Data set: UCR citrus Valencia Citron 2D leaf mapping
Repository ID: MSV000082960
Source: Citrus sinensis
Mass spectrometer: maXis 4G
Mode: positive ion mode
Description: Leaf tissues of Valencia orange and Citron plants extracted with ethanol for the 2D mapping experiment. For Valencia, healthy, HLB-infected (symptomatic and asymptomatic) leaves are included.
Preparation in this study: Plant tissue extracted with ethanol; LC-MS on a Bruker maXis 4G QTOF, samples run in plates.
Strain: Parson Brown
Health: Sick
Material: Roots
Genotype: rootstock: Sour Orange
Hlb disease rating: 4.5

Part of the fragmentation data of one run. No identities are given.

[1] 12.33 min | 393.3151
strong (>30%): 268.181 393.316
medium (5-30%): 96.044 109.103 117.958 174.098 195.118 268.102 269.183 350.147

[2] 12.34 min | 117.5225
strong (>30%): 76.934 94.943 112.954

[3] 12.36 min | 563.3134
strong (>30%): 403.190 563.312
medium (5-30%): 404.192
weak (<5%): 93.070 218.061 282.289 346.778 524.848 540.345 560.504

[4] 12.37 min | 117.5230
strong (>30%): 76.931 92.950 100.040

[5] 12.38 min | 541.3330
strong (>30%): 381.206 541.332
medium (5-30%): 281.077 325.147 339.160 340.166 353.216 382.211
weak (<5%): 255.102 313.147

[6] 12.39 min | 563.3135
strong (>30%): 403.185 563.313
medium (5-30%): 284.808 311.305 384.737 404.194 518.739 560.407 560.526 561.502

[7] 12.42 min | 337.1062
strong (>30%): 337.104
medium (5-30%): 127.104 234.147 243.060 255.092 290.810 290.877 294.319 298.880 329.850

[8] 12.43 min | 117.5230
strong (>30%): 76.933 94.943 115.939

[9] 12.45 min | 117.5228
strong (>30%): 76.932

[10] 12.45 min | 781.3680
strong (>30%): 697.286 712.312 713.301 777.556 781.373
medium (5-30%): 166.052 167.052 402.181 698.272 778.583

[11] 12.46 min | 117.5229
strong (>30%): 76.935 93.945 94.938

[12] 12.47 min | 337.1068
strong (>30%): 337.107
medium (5-30%): 133.972 161.131 167.180 213.015 237.884 255.118 272.839 283.842 308.857

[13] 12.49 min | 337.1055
strong (>30%): 337.106
medium (5-30%): 162.104 251.903 276.100 283.077 294.851 294.986 311.876 334.903 335.195

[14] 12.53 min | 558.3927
strong (>30%): 166.052 396.253 397.256
medium (5-30%): 81.068 107.086 121.031 163.150 328.196 403.193 558.391

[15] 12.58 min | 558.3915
strong (>30%): 121.029 166.050 396.254 558.395
medium (5-30%): 80.948 150.057 161.132 163.141 328.189 334.117

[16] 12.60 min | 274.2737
strong (>30%): 106.086 187.094 204.042 210.014 214.125 220.061 233.854 251.043 257.130 269.868

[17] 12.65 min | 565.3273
strong (>30%): 565.328
medium (5-30%): 199.073 282.282 327.343 403.180 507.930
weak (<5%): 180.873 281.289 522.655 543.318

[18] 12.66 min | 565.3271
strong (>30%): 565.332
medium (5-30%): 97.102 247.002 282.284 310.308 333.828 345.226 466.135 497.968 563.379

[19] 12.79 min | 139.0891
strong (>30%): 80.948 97.075 99.094 116.971 118.023 121.080 123.063
medium (5-30%): 121.060

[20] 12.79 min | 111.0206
strong (>30%): 88.004 97.010 106.014
medium (5-30%): 89.001 97.066 98.008 101.014 107.014 109.021 111.019

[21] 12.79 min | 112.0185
strong (>30%): 88.004 97.010 98.007 106.015
medium (5-30%): 89.000 96.956 100.012 107.013 109.018 110.017

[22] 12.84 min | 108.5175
strong (>30%): 108.086 108.519
medium (5-30%): 108.056

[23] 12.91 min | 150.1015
strong (>30%): 150.100
medium (5-30%): 105.042 110.071 132.101 133.928 148.095

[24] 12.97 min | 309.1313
strong (>30%): 309.130
medium (5-30%): 96.019 111.119 140.907 156.988 167.036 238.892 242.847 243.125 307.261

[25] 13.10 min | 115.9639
strong (>30%): 115.963
medium (5-30%): 92.947

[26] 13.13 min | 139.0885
strong (>30%): 116.972 139.088
medium (5-30%): 80.947 98.069 110.072 114.078

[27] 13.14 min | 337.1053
strong (>30%): 337.108
medium (5-30%): 124.037 151.068 165.089 190.899 200.893 240.236 266.143 319.297 335.216

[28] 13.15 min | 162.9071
strong (>30%): 83.058 115.963 116.972 117.959 117.980 134.983 135.970 143.960 147.091
medium (5-30%): 162.908

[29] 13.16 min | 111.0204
strong (>30%): 97.009 106.015
medium (5-30%): 78.997 88.004 89.997 98.004 100.002 107.011 109.018 111.021

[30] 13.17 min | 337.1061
strong (>30%): 337.104
medium (5-30%): 113.133 135.120 191.149 193.098 209.192 271.026 298.713 298.946 324.883

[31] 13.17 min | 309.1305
strong (>30%): 309.132
medium (5-30%): 80.946 99.116 160.873 167.033 174.980 226.059 229.083 243.119 251.295

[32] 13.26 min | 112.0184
strong (>30%): 97.010 98.006 106.015
medium (5-30%): 88.005 89.002 99.008 100.013 101.006 107.012 109.018

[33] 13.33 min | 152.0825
strong (>30%): 152.085
medium (5-30%): 82.917 110.070 112.047 123.092 124.089 133.070 135.041 136.073 146.132

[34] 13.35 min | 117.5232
strong (>30%): 75.055 104.942 112.948

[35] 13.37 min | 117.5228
strong (>30%): 75.925 100.038

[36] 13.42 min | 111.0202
strong (>30%): 88.004 97.009 98.006 106.015 109.015
medium (5-30%): 89.002 93.046 96.902 100.008 111.023

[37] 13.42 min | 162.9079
strong (>30%): 82.066 97.067 117.982 122.090 124.087 133.977 137.108 145.955 148.090 162.906

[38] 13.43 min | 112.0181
strong (>30%): 88.003 97.009 106.015 107.013
medium (5-30%): 84.992 89.003 98.007 100.015 109.018 110.016

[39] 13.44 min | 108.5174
strong (>30%): 108.056 108.080 108.516 109.016

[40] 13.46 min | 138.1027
strong (>30%): 138.105
medium (5-30%): 95.060 96.076 111.071 116.965 121.057 126.966

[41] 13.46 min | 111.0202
strong (>30%): 97.010 106.015 109.019
medium (5-30%): 78.998 88.004 98.008 100.014 101.010 107.015 111.022

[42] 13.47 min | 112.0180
strong (>30%): 88.004 97.011 98.007 106.015
medium (5-30%): 88.999 99.005 101.009 107.012 109.021
weak (<5%): 97.063

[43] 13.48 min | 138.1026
strong (>30%): 138.100
medium (5-30%): 99.046 108.067 109.075 115.959 120.082
weak (<5%): 80.941 111.091

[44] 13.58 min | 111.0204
strong (>30%): 97.008 106.017
medium (5-30%): 79.000 98.007 100.017 101.012 107.012 109.021 111.022

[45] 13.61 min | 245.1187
strong (>30%): 245.118
medium (5-30%): 107.969 124.089 135.970 145.987 180.977 203.037 229.091 229.899 230.105

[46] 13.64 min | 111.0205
strong (>30%): 97.009 106.014
medium (5-30%): 79.001 88.004 98.012 100.014 101.010 105.996 109.018 111.020

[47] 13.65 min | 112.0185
strong (>30%): 88.004 97.009 98.008 106.015 107.012
medium (5-30%): 89.000 105.013 107.062 109.020 110.016

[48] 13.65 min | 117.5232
strong (>30%): 76.931 88.005 98.958

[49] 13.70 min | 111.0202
strong (>30%): 97.010 100.010 106.015
medium (5-30%): 88.003 97.135 98.005 101.009 102.885 107.010 107.959

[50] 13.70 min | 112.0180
strong (>30%): 88.004 97.009 98.009 106.014
medium (5-30%): 79.002 88.994 100.014 107.010 110.013 112.015

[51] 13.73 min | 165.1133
strong (>30%): 165.112
medium (5-30%): 80.944 96.079 119.976 120.971 122.017 123.078 124.035 124.087 125.081

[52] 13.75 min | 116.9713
strong (>30%): 116.974
medium (5-30%): 74.930 92.948 110.959

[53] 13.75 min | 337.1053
strong (>30%): 337.108
medium (5-30%): 167.920 184.884 250.856 268.161 268.269 280.955 295.124 332.047 335.218

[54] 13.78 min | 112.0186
strong (>30%): 88.004 97.010 98.007 106.014
medium (5-30%): 100.014 101.009 107.011 108.010 109.021 112.015

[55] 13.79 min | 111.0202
strong (>30%): 88.005 97.009 98.007 106.016
medium (5-30%): 88.994 89.006 100.950 108.971 109.020 111.022

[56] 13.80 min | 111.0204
strong (>30%): 88.004 97.009 106.016
medium (5-30%): 83.058 94.029 98.009 100.015 107.013 109.021 111.022

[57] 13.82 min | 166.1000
strong (>30%): 124.087 166.099
medium (5-30%): 84.045 107.967 115.968 121.050 121.977 125.082 138.101 148.087

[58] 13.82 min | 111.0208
strong (>30%): 89.002 97.009 98.007 106.016 111.022
medium (5-30%): 88.006 88.065 101.011 107.012 109.019

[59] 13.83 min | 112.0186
strong (>30%): 88.006 97.010 106.014
medium (5-30%): 84.055 98.009 99.007 100.014 107.014 109.004 110.015

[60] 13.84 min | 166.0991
strong (>30%): 124.087 166.101
medium (5-30%): 83.057 107.063 109.065 115.971 125.078 126.058 137.108 148.089
